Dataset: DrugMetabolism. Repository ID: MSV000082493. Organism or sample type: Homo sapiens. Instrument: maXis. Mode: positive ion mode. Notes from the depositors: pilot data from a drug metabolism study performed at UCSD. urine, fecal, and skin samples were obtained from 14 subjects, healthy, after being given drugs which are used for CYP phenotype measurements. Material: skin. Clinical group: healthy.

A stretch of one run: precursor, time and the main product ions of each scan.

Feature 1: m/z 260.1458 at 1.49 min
main peaks, > 15 %: 171.085 180.089
other peaks, ≤ 15 %: 86.089 97.094 115.030 120.956 125.091 130.046 134.996 143.104 146.058 162.076 169.028 169.990 173.081 179.081 181.092 182.982 184.968 187.090 189.988 199.061 206.071 215.045 217.073 223.095 235.082 243.033

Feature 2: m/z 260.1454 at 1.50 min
main peaks, > 15 %: 171.083 180.088
other peaks, ≤ 15 %: 85.063 125.094 132.096 140.979 143.102 162.076 162.202 163.073 164.036 172.086 179.083 181.053 181.094 191.055 199.060 200.068 213.054 214.105 215.074 217.073 217.106 218.083 231.080 235.087 241.137 243.034

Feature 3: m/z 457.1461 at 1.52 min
main peaks, > 15 %: 297.037 315.048 457.150
other peaks, ≤ 15 %: 112.962 139.039 143.105 199.065 245.098 264.066 287.078 292.999 295.114 296.132 297.069 298.033 299.057 299.082 300.085 311.108 313.059 316.045 317.035 343.098 347.196 389.020 395.160 411.045 454.162

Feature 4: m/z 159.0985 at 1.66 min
main peaks, > 15 %: 97.059 141.088
other peaks, ≤ 15 %: 81.063 97.041 106.987 116.974 128.953 135.947 141.967 153.955 157.082

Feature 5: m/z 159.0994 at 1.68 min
main peaks, > 15 %: 97.059 141.088
other peaks, ≤ 15 %: 95.075 97.970 99.082 106.986 123.051 128.949 129.946 139.957 146.955 153.998 159.096

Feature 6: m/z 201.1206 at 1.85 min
main peaks, > 15 %: 141.089 201.122
other peaks, ≤ 15 %: 85.061 86.055 89.936 109.100 112.107 113.957 138.058 140.109 145.010 150.954 153.036 153.956 158.119 158.959 160.055 181.037 185.118 192.087 198.980

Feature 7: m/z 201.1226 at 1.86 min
main peaks, > 15 %: 141.089 201.122
other peaks, ≤ 15 %: 107.042 107.088 112.109 115.999 121.039 124.071 124.974 124.997 128.943 140.108 141.958 168.034 168.080 177.947 185.065

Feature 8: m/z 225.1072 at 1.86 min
main peaks, > 15 %: 225.109
other peaks, ≤ 15 %: 126.962 146.957 149.086 151.040 152.042 160.053 165.091 182.035 184.970 192.057 197.076 197.995 200.978 205.034 207.096 213.114

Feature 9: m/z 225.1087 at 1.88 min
main peaks, > 15 %: 225.108
other peaks, ≤ 15 %: 82.071 114.955 127.047 139.074 143.006 145.102 157.083 165.142 181.054 192.054 201.954 203.054 204.054 207.064 207.085 220.876

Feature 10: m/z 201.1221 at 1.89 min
main peaks, > 15 %: 140.106 141.086 201.121
other peaks, ≤ 15 %: 87.040 93.052 107.086 123.083 127.062 128.931 130.082 138.060 146.955 153.090 158.079 158.958 158.979 176.974 181.020 184.135 194.938

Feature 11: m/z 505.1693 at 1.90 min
main peaks, > 15 %: 337.104 505.164
other peaks, ≤ 15 %: 123.114 253.107 261.104 262.111 265.065 265.134 267.008 267.145 273.125 279.085 283.045 285.042 314.076 321.024 337.165 343.113 346.098 362.268 390.043 397.006 417.280 418.123 446.108 477.099 488.241 489.087

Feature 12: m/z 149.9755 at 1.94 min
main peaks, > 15 %: 149.975
other peaks, ≤ 15 %: 86.002 105.030 109.098 130.041 132.002 139.042

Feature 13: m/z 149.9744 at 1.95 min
main peaks, > 15 %: 149.975
other peaks, ≤ 15 %: 94.966 104.945 105.031 105.057 111.042 116.993 121.098 122.042 131.999 134.948 135.048

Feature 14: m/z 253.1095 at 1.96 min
main peaks, > 15 %: 193.082
other peaks, ≤ 15 %: 95.054 121.078 123.109 133.082 157.098 182.062 191.002 194.088 206.030 209.076 212.136 218.125 220.057 231.025 232.054 237.048 248.994 251.190

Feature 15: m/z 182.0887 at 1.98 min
main peaks, > 15 %: 79.050 99.039 106.938 113.959 121.063 123.074 137.036 137.067 137.092 141.954 148.040 159.973 160.058 161.048 165.055 165.079 168.032 169.033 176.976

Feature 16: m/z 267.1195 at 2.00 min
main peaks, > 15 %: 267.122
other peaks, ≤ 15 %: 102.968 123.115 136.915 145.103 150.039 177.004 185.137 186.030 193.080 197.008 210.053 216.853 223.079 223.103 231.031

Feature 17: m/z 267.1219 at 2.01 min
main peaks, > 15 %: 267.123
other peaks, ≤ 15 %: 133.088 136.062 154.941 159.041 163.082 163.146 168.059 177.124 197.045 197.959 203.031 203.112 205.111 206.084 207.136 223.026 230.141 233.143 242.909 248.071 265.138 265.169

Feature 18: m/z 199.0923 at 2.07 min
main peaks, > 15 %: 183.105 199.092
other peaks, ≤ 15 %: 85.013 91.049 95.043 98.063 107.079 111.042 113.091 141.050 149.016 153.091 180.977 181.087 183.062 192.972

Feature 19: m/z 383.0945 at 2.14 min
main peaks, > 15 %: 183.095 223.097 383.095
other peaks, ≤ 15 %: 125.093 157.082 167.026 169.014 169.043 181.047 181.083 183.065 198.997 204.102 213.129 225.108 257.066 264.082 265.089 270.110 271.106 277.104 292.098 324.208 327.083 347.049 362.062 373.039 381.227

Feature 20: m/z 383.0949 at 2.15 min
main peaks, > 15 %: 223.092 383.094
other peaks, ≤ 15 %: 95.056 155.002 183.098 193.124 195.078 198.084 204.017 205.083 220.095 227.025 237.109 243.143 248.057 269.086 280.072 282.081 309.049 315.074 329.106 332.097 362.002 365.168 373.158 377.074 381.092 381.115

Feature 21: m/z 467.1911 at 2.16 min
main peaks, > 15 %: 267.120 467.191
other peaks, ≤ 15 %: 118.082 139.036 155.063 165.080 169.041 191.047 197.023 223.086 225.037 237.109 251.085 252.025 257.014 267.163 269.146 275.087 289.044 339.092 345.096 347.139 357.083 394.113 437.195 446.097 449.186 465.127

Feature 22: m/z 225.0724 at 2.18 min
main peaks, > 15 %: 225.070
other peaks, ≤ 15 %: 85.059 88.989 99.041 99.076 105.068 109.061 109.093 141.085 149.091 153.049 165.049 167.095 169.049 175.078 179.146 180.135 181.081 184.934 189.129 191.051 191.143 197.149 199.134 206.055 207.096 207.137 222.938

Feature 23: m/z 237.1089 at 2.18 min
main peaks, > 15 %: 237.108
other peaks, ≤ 15 %: 98.099 105.030 113.955 133.075 139.031 141.984 151.050 152.064 152.950 162.060 163.074 177.113 178.049 187.000 188.086 193.060 195.056 204.116 206.053 214.023 220.059 220.088 221.044 221.141

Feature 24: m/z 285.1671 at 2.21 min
main peaks, > 15 %: 285.167
other peaks, ≤ 15 %: 89.054 125.056 127.075 131.082 132.084 133.082 134.094 153.088 159.102 177.110 178.118 179.010 179.062 181.088 189.073 189.124 197.040 221.055 221.075 226.102 248.069 253.082 253.111 257.068 267.067 267.156 283.153

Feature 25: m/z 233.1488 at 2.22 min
main peaks, > 15 %: 211.052 233.148
other peaks, ≤ 15 %: 85.059 97.024 115.054 135.076 151.082 153.012 153.092 154.120 155.104 161.006 163.024 168.040 172.128 173.094 179.108 181.046 183.066 187.077 190.082 193.043 197.125 202.047 210.987 219.056 220.059 223.002

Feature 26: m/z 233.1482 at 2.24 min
main peaks, > 15 %: 115.050 183.062 185.081 202.055 211.052 220.059 233.149
other peaks, ≤ 15 %: 146.991 154.124 154.164 155.099 161.004 162.066 167.071 169.041 170.142 173.095 176.032 187.027 203.047 205.047 207.017 210.078 212.069 215.133 217.102 218.044 223.057

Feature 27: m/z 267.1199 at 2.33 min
main peaks, > 15 %: 249.115 267.120
other peaks, ≤ 15 %: 99.041 123.079 137.054 137.094 144.056 145.043 148.081 154.066 161.054 167.039 177.128 183.099 189.089 191.089 200.982 202.117 203.072 207.093 209.092 210.098 222.054 233.070 235.056 239.166 250.111 257.118

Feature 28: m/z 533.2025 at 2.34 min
main peaks, > 15 %: 159.080 167.067 215.140 216.146 217.083 231.103 247.096 251.124 337.108 351.127 383.150 385.165 386.169 401.160
other peaks, ≤ 15 %: 139.039 168.071 215.072 215.109 231.066 248.097 263.158 265.068 277.103 351.089 365.133 367.115 376.270 459.217

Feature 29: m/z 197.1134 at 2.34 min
main peaks, > 15 %: 140.041 197.113
other peaks, ≤ 15 %: 81.028 95.044 95.083 121.060 123.042 123.081 125.057 133.099 136.081 153.123 155.062 161.097 164.076 167.032 172.984 173.080 179.068 181.091 181.120 186.076 195.054

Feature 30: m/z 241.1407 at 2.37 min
main peaks, > 15 %: 241.140
other peaks, ≤ 15 %: 97.057 105.035 106.973 109.060 126.052 127.065 129.060 132.099 143.107 153.092 155.104 159.062 164.068 165.092 166.115 167.066 177.015 179.113 197.128 198.132 200.126 207.141 223.102 223.135 224.063 228.061 239.082

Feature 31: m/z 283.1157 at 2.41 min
main peaks, > 15 %: 265.141 266.139 268.078 281.137 283.117
other peaks, ≤ 15 %: 112.968 125.037 130.031 143.072 176.071 187.054 189.055 191.057 197.126 198.053 199.064 200.114 223.131 231.074 235.023 246.130 258.079 260.177 265.081 268.108 270.083 277.038 280.810

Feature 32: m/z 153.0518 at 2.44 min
main peaks, > 15 %: 93.028 125.055 135.076 153.053
other peaks, ≤ 15 %: 93.007 93.060 95.037 97.024 107.081 108.945 109.059 111.965 121.047 125.087 130.023 142.923 147.081 151.029

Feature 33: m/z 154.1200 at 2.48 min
main peaks, > 15 %: 154.121
other peaks, ≤ 15 %: 84.954 85.059 86.985 95.046 95.081 107.066 107.080 109.097 121.019 125.093 135.080 142.046 143.044 144.048 152.050

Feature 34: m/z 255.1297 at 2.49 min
main peaks, > 15 %: 184.076 195.099 196.100
other peaks, ≤ 15 %: 81.062 83.017 95.048 111.077 128.041 140.042 141.089 142.046 154.124 156.064 179.145 199.111 204.092 207.082 209.125 211.092 218.049 226.097 238.080 239.130 246.116 247.080 248.100 253.106 253.169

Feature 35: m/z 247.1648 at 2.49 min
main peaks, > 15 %: 247.166
other peaks, ≤ 15 %: 85.036 86.062 87.046 98.019 113.093 115.047 115.080 142.119 150.060 154.122 155.099 156.107 157.081 171.046 172.131 173.136 175.094 175.995 187.083 187.127 189.083 195.098 211.132 213.114 215.143 216.133 231.127

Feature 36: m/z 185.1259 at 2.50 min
main peaks, > 15 %: 167.106 185.125
other peaks, ≤ 15 %: 81.063 86.092 113.958 117.976 121.082 121.098 123.077 123.113 124.993 125.058 125.092 139.109 141.958 148.080 149.092 150.107 155.036 155.102 156.101 160.972 162.049 163.935 166.058 166.128 167.071 178.989

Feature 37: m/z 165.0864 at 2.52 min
main peaks, > 15 %: 165.087
other peaks, ≤ 15 %: 97.987 105.073 109.034 115.051 121.102 123.076 130.997 133.062 133.086 142.060 163.021

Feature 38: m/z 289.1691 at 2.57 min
main peaks, > 15 %: 114.085 121.062 125.093 147.115 148.986 151.108 155.102 157.097 160.094 161.095 168.139 175.107 179.110 188.114 189.102 189.123 193.123 196.132 200.084 208.997 211.128 214.141 217.121 221.125 226.179 235.132 244.192 254.176

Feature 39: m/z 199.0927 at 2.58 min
main peaks, > 15 %: 199.092
other peaks, ≤ 15 %: 85.060 86.064 91.052 93.061 95.081 107.080 109.093 111.077 113.068 121.092 127.050 135.110 136.026 137.128 139.999 140.063 141.091 144.964 145.023 155.109 165.089 167.104 168.026 181.083 182.124 183.141 189.080

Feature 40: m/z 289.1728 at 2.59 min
main peaks, > 15 %: 113.088 114.088 118.082 128.058 130.082 132.100 136.080 144.100 147.109 160.094 168.138 173.111 193.089 202.092 203.103 219.080 225.145 226.179 244.125 244.192 254.172 289.177
other peaks, ≤ 15 %: 100.069 112.079 188.084 206.165 245.106 265.078

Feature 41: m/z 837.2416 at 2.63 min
main peaks, > 15 %: 285.020 287.017
other peaks, ≤ 15 %: 156.009 181.045 249.111 250.116 267.122 268.126 281.143 286.023 288.021 575.209

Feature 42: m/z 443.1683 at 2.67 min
main peaks, > 15 %: 443.171
other peaks, ≤ 15 %: 95.076 117.063 139.107 157.121 175.034 181.054 183.101 211.126 217.153 219.105 226.109 237.104 247.104 249.110 251.133 267.048 289.078 293.138 299.140 303.090 303.107 312.111 344.154 363.123 428.127 441.214 441.251

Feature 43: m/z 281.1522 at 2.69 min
main peaks, > 15 %: 121.036 263.140 264.141
other peaks, ≤ 15 %: 95.043 111.080 123.039 141.037 151.031 159.053 161.070 165.047 173.113 181.060 199.125 201.050 201.145 202.083 205.111 219.091 235.097 237.087 245.117 250.091 257.090 259.086 260.306 262.136 265.137

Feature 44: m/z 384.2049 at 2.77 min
main peaks, > 15 %: 384.205
other peaks, ≤ 15 %: 97.062 121.038 139.079 155.104 167.070 168.095 173.074 188.103 199.102 221.116 223.131 230.095 231.137 234.114 234.160 259.059 283.152 285.020 325.118 335.963 360.183 365.194 375.160 380.030 381.698 382.156 382.196

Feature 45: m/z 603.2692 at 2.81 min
main peaks, > 15 %: 415.164 416.168
other peaks, ≤ 15 %: 209.048 227.057 245.069 246.075 263.078 264.084 281.104 291.119 307.151 337.100 415.098 417.168 419.172 433.178 434.170 441.152 600.393 601.289

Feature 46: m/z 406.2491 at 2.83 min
main peaks, > 15 %: 80.049 89.054 102.064 124.078 133.082 146.091 155.098 168.104 177.108 199.120 267.089 331.151
other peaks, ≤ 15 %: 118.063 134.086 139.105 158.131 169.087 186.120 221.128 234.087 257.046 257.095 263.060 309.197 313.169 351.204 390.150 391.210

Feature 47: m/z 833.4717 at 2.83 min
main peaks, > 15 %: 833.469
other peaks, ≤ 15 %: 83.043 177.088 181.050 183.119 189.090 255.161 284.175 313.087 315.165 323.136 341.207 397.160 412.240 414.220 445.212 495.255 499.207 501.178 595.192 721.437 735.408 774.583 818.231 821.554 830.563 831.233 831.863

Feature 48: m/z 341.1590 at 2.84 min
main peaks, > 15 %: 163.073 169.048 170.054 339.176 339.221 341.157
other peaks, ≤ 15 %: 141.051 164.078 167.110 170.013 171.054 181.046 182.050 185.079 212.128 213.090 221.153 229.051 236.068 247.168 267.156 273.115 279.130 279.198 305.137 307.195 321.172 339.110

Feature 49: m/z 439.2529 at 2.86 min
main peaks, > 15 %: 89.055 133.082 144.075 166.089 177.110 188.102 199.122 209.087 210.117 437.244 439.253
other peaks, ≤ 15 %: 87.038 134.089 141.091 151.110 155.040 181.049 185.091 195.120 199.146 232.122 247.096 265.140 272.854 285.147 324.142 350.096 419.224

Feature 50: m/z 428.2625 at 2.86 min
main peaks, > 15 %: 89.055 124.076 133.084 155.095 177.111 199.125 426.214
other peaks, ≤ 15 %: 80.046 102.063 109.059 132.049 146.089 164.102 168.104 175.095 193.080 209.119 209.159 221.144 237.148 250.156 262.142 265.163 272.140 291.163 360.115 426.259 428.268

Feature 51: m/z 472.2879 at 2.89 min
main peaks, > 15 %: 89.054 133.082 146.091 155.096 177.110 199.126 221.135 297.149 469.265
other peaks, ≤ 15 %: 87.038 102.062 124.078 131.066 134.084 164.105 178.116 210.116 211.081 219.125 223.076 243.153 261.104 263.157 265.163 279.137 357.164 469.746 470.269
